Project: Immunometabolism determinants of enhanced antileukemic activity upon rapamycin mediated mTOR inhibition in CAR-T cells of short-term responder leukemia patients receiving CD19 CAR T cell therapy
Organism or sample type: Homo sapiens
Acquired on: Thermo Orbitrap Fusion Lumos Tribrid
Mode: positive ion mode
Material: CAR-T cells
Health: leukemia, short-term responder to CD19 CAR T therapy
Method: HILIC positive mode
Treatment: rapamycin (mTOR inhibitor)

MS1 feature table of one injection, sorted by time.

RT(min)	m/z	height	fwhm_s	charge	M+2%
11.67	191.9802	1.8e5	6	-	-
11.67	202.0063	1.4e5	6	-	-
11.68	146.1176	1.2e6	5	1	-
11.68	122.0812	2.6e5	8	-	-
11.68	213.9621	1.4e5	8	-	-
11.70	277.0830	8.4e5	5	1	4
11.70	124.0869	5.2e5	2	-	-
11.70	372.1863	1.4e5	5	-	-
11.70	190.9928	1.4e5	4	-	-
11.71	125.1073	7.2e5	25	-	-
11.71	102.1277	6.3e5	3	-	-
11.71	299.0649	2.8e5	5	-	-
11.72	303.0681	3.9e5	4	-	-
11.72	130.1590	3.6e5	3	-	-
11.72	325.0500	2.0e5	4	-	-
11.72	347.0319	1.1e5	4	-	-
11.73	124.0869	5.4e5	15	-	-
11.74	102.1277	6.5e5	8	-	-
11.74	81.0447	4.9e5	4	1	-
11.74	262.9070	1.3e5	17	-	-
11.75	142.9481	6.5e5	39	-	-
11.77	241.0234	1.8e5	29	-	-
11.79	106.0863	6.6e5	12	-	-
11.80	81.0447	4.7e5	3	-	-
11.80	130.1590	3.6e5	14	-	-
11.81	84.0443	6.4e5	2	-	-
11.81	338.0508	2.1e5	6	-	-
11.82	362.0951	3.7e5	5	1	-
11.82	86.0964	2.7e5	62	-	-
11.82	365.0695	1.4e5	6	-	-
11.82	340.1004	1.1e5	4	-	-
11.83	226.0841	5.4e5	8	-	-
11.83	356.0782	4.8e5	5	1	-
11.83	118.0863	3.1e5	26	-	-
11.83	374.0507	3.1e5	5	-	-
11.83	468.6228	1.9e5	4	-	-
11.83	248.0660	1.5e5	7	-	-
11.83	376.0462	1.2e5	4	-	-
11.84	184.0734	4.9e5	4	-	-
11.84	460.0990	2.5e5	5	-	-
